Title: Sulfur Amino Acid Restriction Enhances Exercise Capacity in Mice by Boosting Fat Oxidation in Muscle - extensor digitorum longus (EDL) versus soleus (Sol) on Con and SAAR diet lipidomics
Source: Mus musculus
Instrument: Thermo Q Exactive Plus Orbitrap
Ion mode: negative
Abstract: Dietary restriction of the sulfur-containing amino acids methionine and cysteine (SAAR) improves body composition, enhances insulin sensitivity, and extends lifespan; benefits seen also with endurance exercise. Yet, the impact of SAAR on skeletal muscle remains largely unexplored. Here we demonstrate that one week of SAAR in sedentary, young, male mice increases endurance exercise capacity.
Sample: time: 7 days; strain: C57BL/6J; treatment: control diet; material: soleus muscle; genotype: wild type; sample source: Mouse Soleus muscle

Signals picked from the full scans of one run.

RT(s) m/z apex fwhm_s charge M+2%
850 456.087 4.3e5 10 - -
850 612.522 1.6e5 8 - -
850 708.497 1.2e5 10 - -
850 298.943 1.1e5 17 - -
851 718.538 5.3e5 11 - -
851 862.539 2.9e5 7 1 -
851 567.512 2.5e5 8 - -
851 397.369 1.3e5 32 - -
851 242.176 1.3e5 29 - -
852 768.531 7.4e5 10 1 -
852 778.560 5.3e5 10 1 -
852 791.864 3.3e5 6 1 -
852 793.270 2.4e5 6 - -
852 696.632 1.8e5 28 - -
852 655.420 1.8e5 10 - -
852 742.981 1.0e5 17 - -
852 588.477 1.0e5 10 - -
854 523.310 8.8e5 11 1 -
854 577.448 3.5e5 12 1 -
854 395.353 2.7e5 10 - -
854 553.283 2.2e5 7 - -
854 582.510 2.1e5 8 - -
854 493.263 1.6e5 7 - -
855 851.522 3.6e5 10 1 -
855 616.446 2.0e5 15 - -
855 625.428 1.8e5 7 - -
855 888.446 1.6e5 6 - -
855 758.950 1.4e5 17 1 -
855 962.486 1.1e5 6 - -
857 930.581 4.3e5 10 1 -
857 746.641 3.8e5 19 - -
857 824.537 3.2e5 10 1 50
857 407.389 1.6e5 15 - -
857 960.596 1.4e5 6 1 -
857 847.531 1.4e5 21 - -
857 663.566 1.3e5 21 - -
857 231.087 1.1e5 12 - -
858 672.498 6.8e5 11 1 -
858 661.614 6.2e5 15 1 28
858 915.598 5.7e5 14 - -
858 589.557 2.5e5 12 - -
858 559.437 2.3e5 12 - -
858 834.565 2.0e5 8 1 -
858 339.124 1.8e5 7 - -
858 970.614 1.5e5 8 - -
858 969.609 1.5e5 12 - -
858 822.525 1.3e5 11 - -
858 760.293 1.3e5 11 - -
859 533.421 8.1e5 10 1 -
859 593.442 7.6e5 10 1 -
859 758.513 4.2e5 12 - -
859 775.615 3.1e5 18 1 -
859 607.604 2.0e5 10 - -
859 683.594 1.9e5 22 - -
859 421.330 1.6e5 8 - -
859 836.542 1.2e5 14 - -
859 638.471 9.8e4 7 - -
861 719.654 2.4e5 21 1 -
861 815.626 2.2e5 11 1 -
861 742.668 1.7e5 24 - -
861 291.160 1.4e5 12 - -
861 247.170 1.3e5 8 - -
862 563.541 2.3e5 15 1 -
862 793.693 1.3e5 7 - -
862 627.549 1.3e5 7 - -
862 567.499 1.0e5 10 - -
863 819.340 6.9e5 7 1 -
863 773.533 6.0e5 11 - -
863 817.865 5.0e5 6 - -
863 838.575 4.6e5 10 1 -
863 587.384 3.4e5 7 1 -
863 563.468 2.0e5 10 1 -
863 734.514 1.8e5 14 - -
863 707.656 1.2e5 19 - -
863 313.217 1.2e5 22 - -
865 791.628 4.7e5 11 - -
865 365.342 3.0e5 14 - -
865 817.633 1.8e5 22 - -
866 821.564 6.7e5 14 1 -
866 635.599 3.3e5 11 1 -
866 639.482 1.9e5 8 - -
866 341.109 1.8e5 11 - -
866 831.646 1.4e5 12 - -
866 876.553 1.4e5 8 - -
868 826.593 8.2e5 15 1 -
868 550.390 4.4e5 10 1 -
868 904.608 2.7e5 12 1 -
868 786.279 2.0e5 8 - -
868 749.669 1.7e5 15 - -
868 630.462 1.6e5 21 - -
868 794.329 1.6e5 8 - -
868 553.403 1.5e5 12 - -
868 816.338 1.4e5 25 - -
868 832.320 1.1e5 7 - -
869 786.611 6.0e5 8 1 -
869 881.607 3.0e5 14 - -
869 793.629 1.8e5 8 - -
869 932.598 1.8e5 17 - -
869 777.696 1.2e5 24 - -
869 255.197 1.1e5 35 - -
869 827.552 1.0e5 17 - -
870 381.229 4.5e5 10 - -
870 273.135 2.8e5 14 - -
870 858.525 2.4e5 10 - -
870 441.250 1.7e5 7 - -
870 841.643 1.5e5 10 - -
870 243.123 1.0e5 15 - -
872 809.511 4.1e5 10 - -
872 223.028 3.7e5 11 - -
872 439.379 2.8e5 10 - -
872 691.663 2.4e5 14 1 -
872 817.308 2.3e5 24 - -
872 675.630 1.6e5 15 - -
872 229.969 1.2e5 32 - -
872 697.172 1.2e5 14 - -
873 717.700 8.8e5 8 - -
873 728.522 7.9e5 10 1 -
873 803.630 6.1e5 11 1 -
873 629.459 4.1e5 19 - -
873 220.147 4.1e5 15 - -
873 503.264 3.6e5 8 1 -
873 449.255 3.5e5 15 1 -
873 269.249 3.0e5 11 - -
873 395.244 2.2e5 14 - -
873 279.163 2.1e5 8 - -
873 886.509 2.1e5 8 - -
873 698.605 2.0e5 8 - -
873 611.410 1.7e5 6 - -
873 975.494 1.6e5 10 1 -
873 686.570 1.6e5 14 - -
873 267.233 1.4e5 12 - -
873 257.239 1.1e5 17 - -
875 914.531 8.2e5 8 1 -
875 942.566 6.6e5 8 1 -
875 918.624 5.3e5 8 1 -
875 605.588 4.3e5 8 1 -
875 227.201 3.8e5 11 - -
875 780.333 3.6e5 8 1 -
875 309.174 2.9e5 10 - -
875 282.252 2.7e5 29 - -
875 598.273 2.2e5 10 - -
875 481.426 2.2e5 24 - -
875 744.592 2.1e5 7 - -
875 638.288 2.0e5 10 - -
875 337.311 2.0e5 6 - -
875 790.631 2.0e5 11 - -
875 719.616 1.6e5 18 - -
875 702.617 1.5e5 22 - -
875 951.612 1.4e5 10 - -
875 236.096 1.3e5 6 - -
875 663.969 1.3e5 53 - -
876 704.299 7.5e5 12 1 -
876 926.608 6.0e5 7 - -
876 806.594 5.9e5 14 1 -
876 423.027 5.7e5 8 - -
876 473.283 4.9e5 15 - -
876 862.596 4.5e5 18 1 -
876 804.516 3.5e5 7 - -
876 241.217 3.2e5 15 - -
876 411.384 3.2e5 10 - -
876 828.615 2.5e5 7 - -
876 856.608 2.5e5 17 1 -
876 658.295 2.4e5 10 - -
876 578.268 2.1e5 10 - -
876 603.440 1.8e5 11 - -
876 775.642 1.7e5 7 - -
876 337.206 1.2e5 11 - -
876 223.134 1.1e5 15 - -
877 572.481 8.7e5 8 1 25
877 599.501 4.8e5 7 1 -
877 288.995 1.4e5 24 - -
877 241.144 1.2e5 8 - -
877 313.238 1.0e5 15 - -
879 895.580 4.2e5 14 1 25
879 547.473 1.2e5 8 - -
879 243.160 9.9e4 11 - -
880 536.505 3.6e5 11 1 -
880 291.989 1.9e5 17 - -
880 679.981 1.3e5 18 - -
880 582.511 1.1e5 7 - -
881 776.581 6.6e5 12 1 -
881 771.832 2.9e5 8 - -
883 550.390 4.9e5 10 1 -
883 721.671 3.6e5 15 1 -
883 686.514 1.5e5 11 - -
883 650.618 1.3e5 14 - -
884 891.744 7.7e5 7 - -
884 561.452 3.4e5 10 1 -
884 561.326 2.9e5 11 1 -
884 779.544 1.9e5 8 - -
884 747.867 1.8e5 7 - -
884 747.686 1.6e5 19 - -
884 774.207 1.3e5 6 - -
884 805.728 1.1e5 15 - -
884 836.418 1.0e5 10 - -
886 453.395 4.4e5 11 1 -
886 449.436 3.5e5 11 1 -
886 770.569 3.4e5 18 - -
886 486.055 3.0e5 8 1 79
886 843.814 1.8e5 7 - -
